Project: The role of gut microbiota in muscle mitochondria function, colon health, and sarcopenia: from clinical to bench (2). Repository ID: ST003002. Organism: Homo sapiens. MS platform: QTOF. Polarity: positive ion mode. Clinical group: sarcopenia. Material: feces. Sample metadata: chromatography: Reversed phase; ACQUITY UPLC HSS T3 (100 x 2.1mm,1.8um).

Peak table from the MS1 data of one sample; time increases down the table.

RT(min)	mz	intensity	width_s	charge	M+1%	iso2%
2.10	128.951	3.8e2	29	-	-	-
2.10	212.992	2.6e2	6	-	-	-
2.10	319.131	2.5e2	3	-	-	-
2.11	254.103	6.3e2	3	-	-	-
2.11	204.123	4.6e2	5	-	-	-
2.11	157.085	3.6e2	20	-	-	-
2.12	91.015	4.3e2	70	-	-	-
2.13	102.969	8.9e2	103	-	-	-
2.13	175.028	8.9e2	95	-	-	-
2.13	247.129	5.9e2	3	-	-	-
2.13	87.925	3.4e2	4	-	-	-
2.13	90.903	2.7e2	5	-	-	-
2.13	187.087	4.3e2	20	-	-	-
2.13	126.999	3.8e2	11	-	-	-
2.13	243.086	3.1e2	2	-	-	-
2.13	86.061	3.1e2	5	-	-	-
2.13	218.925	2.3e2	4	-	-	-
2.14	70.992	3.5e2	3	-	-	-
2.16	181.072	9.5e2	2	-	-	-
2.16	68.995	7.0e2	89	-	-	-
2.16	61.527	3.8e2	19	-	-	-
2.16	294.144	3.1e2	2	-	-	-
2.17	185.104	6.2e2	3	-	-	-
2.17	236.092	4.2e2	3	-	-	-
2.18	253.153	9.6e2	3	-	-	-
2.18	159.993	5.8e2	116	-	-	-
2.18	80.025	3.5e2	2	-	-	-
2.18	217.039	2.7e2	3	-	-	-
2.19	173.165	7.0e2	3	-	-	-
2.19	338.967	3.2e2	6	-	-	-
2.20	93.070	3.3e2	6	-	-	-
2.20	165.053	2.6e2	3	-	-	-
2.21	71.050	3.8e2	4	-	-	-
2.22	127.075	7.5e2	78	-	-	-
2.22	111.044	6.4e2	7	-	-	-
2.22	177.012	4.5e2	7	-	-	-
2.22	115.954	2.9e2	6	-	-	-
2.23	255.133	7.9e2	3	-	-	-
2.23	322.200	4.9e2	4	-	-	-
2.23	175.123	3.9e2	2	-	-	-
2.23	79.055	3.2e2	9	-	-	-
2.23	107.086	2.7e2	7	-	-	-
2.24	195.063	3.8e2	7	-	-	-
2.25	171.040	5.9e2	3	-	-	-
2.25	225.122	5.5e2	3	-	-	-
2.25	267.134	5.5e2	6	-	-	-
2.25	257.100	4.2e2	2	-	-	-
2.25	166.087	3.4e2	3	-	-	-
2.25	295.166	3.0e2	3	-	-	-
2.26	123.508	5.7e2	3	-	-	-
2.26	255.083	4.0e2	4	-	-	-
2.27	134.060	8.9e2	3	-	-	-
2.27	287.034	8.4e2	3	-	-	-
2.27	306.028	6.7e2	3	-	-	-
2.27	227.034	6.4e2	2	-	-	-
2.27	160.039	6.3e2	4	-	-	-
2.27	144.022	6.0e2	6	-	-	-
2.27	453.059	5.9e2	2	-	-	-
2.27	187.144	5.9e2	3	-	-	-
2.27	207.052	4.6e2	2	-	-	-
2.27	437.093	4.6e2	2	-	-	-
2.27	222.075	3.6e2	3	-	-	-
2.27	111.081	3.6e2	9	-	-	-
2.27	77.039	3.2e2	7	-	-	-
2.27	226.107	3.1e2	2	-	-	-
2.27	204.123	2.8e2	5	-	-	-
2.28	148.039	8.9e2	3	-	-	-
2.28	139.075	6.7e2	51	-	-	-
2.28	161.047	6.6e2	5	-	-	-
2.28	197.079	5.9e2	18	-	-	-
2.28	263.142	4.9e2	2	-	-	-
2.28	270.134	4.7e2	2	-	-	-
2.28	252.024	3.6e2	2	-	-	-
2.28	85.029	3.0e2	3	-	-	-
2.28	100.505	8.1e2	3	-	-	-
2.28	70.993	2.9e2	4	-	-	-
2.29	181.085	6.3e2	25	-	-	-
2.29	182.081	5.0e2	5	-	-	-
2.29	167.070	3.1e2	5	-	-	-
2.30	223.096	7.2e2	3	-	-	-
2.30	263.089	6.4e2	3	-	-	-
2.30	270.154	3.8e2	2	-	-	-
2.30	170.081	3.5e2	2	-	-	-
2.31	253.127	7.7e2	3	-	-	-
2.31	123.044	6.7e2	3	-	-	-
2.31	207.102	4.8e2	2	-	-	-
2.31	86.061	4.7e2	11	-	-	-
2.31	93.070	3.8e2	5	-	-	-
2.32	214.051	6.0e2	2	-	-	-
2.32	239.089	5.5e2	33	-	-	-
2.32	94.041	5.0e2	467	-	-	-
2.32	95.085	3.3e2	15	-	-	-
2.33	174.059	5.8e2	2	-	-	-
2.33	259.939	3.1e2	3	-	-	-
2.33	179.070	3.1e2	13	-	-	-
2.33	96.962	2.5e2	3	-	-	-
2.33	314.091	5.3e2	3	-	-	-
2.34	130.065	9.4e2	7	-	-	-
2.35	150.085	6.5e2	3	-	-	-
2.35	164.123	5.2e2	2	-	-	-
2.35	237.159	4.6e2	3	-	-	-
2.35	220.061	4.3e2	2	-	-	-
2.35	232.111	3.8e2	2	-	-	-
2.36	209.122	9.5e2	3	-	-	-
2.36	260.053	6.8e2	2	-	-	-
2.36	163.116	4.5e2	3	-	-	-
2.36	312.155	3.3e2	2	-	-	-
2.37	135.096	3.2e2	2	-	-	-
2.38	146.060	8.0e2	3	-	-	-
2.38	195.063	3.5e2	12	-	-	-
2.38	217.038	3.1e2	5	-	-	-
2.38	89.060	7.0e2	2	-	-	-
2.38	133.086	6.2e2	3	-	-	-
2.38	254.139	3.7e2	2	-	-	-
2.38	158.084	2.9e2	3	-	-	-
2.38	132.081	2.9e2	2	-	-	-
2.40	159.092	4.3e2	3	-	-	-
2.40	425.191	4.2e2	4	-	-	-
2.40	156.978	3.3e2	24	-	-	-
2.40	142.954	3.0e2	6	-	-	-
2.42	257.186	6.1e2	3	-	-	-
2.43	118.065	7.7e2	4	-	-	-
2.43	91.055	5.0e2	13	-	-	-
2.43	87.925	2.6e2	4	-	-	-
2.43	119.073	7.2e2	3	-	-	-
2.43	298.015	4.4e2	2	-	-	-
2.43	126.022	4.1e2	16	-	-	-
2.43	141.006	4.1e2	21	-	-	-
2.44	269.138	7.5e2	5	-	-	-
2.44	309.131	6.0e2	5	-	-	-
2.45	213.043	6.3e2	3	-	-	-
2.46	251.089	8.8e2	28	-	-	-
2.46	309.037	5.9e2	2	-	-	-
2.46	79.055	3.9e2	18	-	-	-
2.46	338.967	3.1e2	12	-	-	-
2.48	85.029	3.5e2	5	-	-	-
2.48	155.070	5.8e2	56	-	-	-
2.48	144.048	4.8e2	2	-	-	-
2.48	249.123	3.5e2	2	-	-	-
2.48	126.999	3.3e2	9	-	-	-
2.48	167.070	3.2e2	7	-	-	-
2.50	176.033	5.4e2	12	-	-	-
2.50	350.232	4.5e2	2	-	-	-
2.51	466.161	6.2e2	3	-	-	-
2.51	71.953	5.3e2	106	-	-	-
2.52	215.989	2.4e2	6	-	-	-
2.53	83.050	3.5e2	13	-	-	-
2.54	143.107	4.7e2	3	-	-	-
2.54	71.049	4.6e2	14	-	-	-
2.54	178.133	4.3e2	3	-	-	-
2.54	85.065	4.0e2	26	-	-	-
2.54	259.940	3.3e2	7	-	-	-
2.56	190.050	5.8e2	4	-	-	-
2.56	264.159	5.7e2	3	-	-	-
2.56	181.085	5.5e2	21	-	-	-
2.56	359.211	5.2e2	2	-	-	-
2.56	120.081	4.4e2	2	-	-	-
2.56	123.044	3.3e2	4	-	-	-
2.57	199.095	6.2e2	49	-	-	-
2.57	115.955	3.8e2	21	-	-	-
2.57	78.023	3.3e2	3	-	-	-
2.57	107.086	3.3e2	14	-	-	-
2.57	295.115	2.9e2	13	-	-	-
2.58	326.038	4.8e2	2	-	-	-
2.60	230.096	5.3e2	5	-	-	-
2.60	136.924	4.4e2	28	-	-	-
2.60	162.055	2.7e2	5	-	-	-
2.61	314.181	9.2e2	3	-	-	-
2.61	297.155	5.1e2	2	-	-	-
2.61	143.019	3.0e2	14	-	-	-
2.62	207.149	9.6e2	3	-	-	-
2.62	85.029	3.2e2	3	-	-	-
2.62	259.939	3.9e2	26	-	-	-
2.63	196.097	6.1e2	3	-	-	-
2.64	387.190	2.8e2	2	-	-	-
2.65	210.112	7.0e2	3	-	-	-
2.65	130.065	2.7e2	4	-	-	-
2.66	246.079	6.1e2	2	-	-	-
2.67	89.060	5.6e2	3	-	-	-
2.67	126.022	3.6e2	25	-	-	-
2.67	61.527	3.6e2	6	-	-	-
2.69	56.966	2.9e2	3	-	-	-
2.70	83.050	3.9e2	12	-	-	-
2.70	135.080	2.9e2	4	-	-	-
2.72	137.060	8.0e2	8	-	-	-
2.72	141.091	7.5e2	51	-	-	-
2.72	237.110	5.6e2	47	-	-	-
2.72	86.061	2.9e2	6	-	-	-
2.73	215.083	8.1e2	6	-	-	-
2.73	314.174	3.3e2	3	-	-	-
2.73	153.054	3.0e2	8	-	-	-
2.74	300.094	5.5e2	7	-	-	-
2.74	128.951	2.9e2	6	-	-	-
2.75	260.103	9.5e2	3	-	-	-
2.75	155.107	5.8e2	37	-	-	-
2.75	318.202	4.3e2	2	-	-	-
2.76	323.207	3.9e2	2	-	-	-
2.76	77.039	3.7e2	8	-	-	-
2.76	157.086	2.9e2	5	-	-	-
2.77	247.058	8.5e2	4	-	-	-
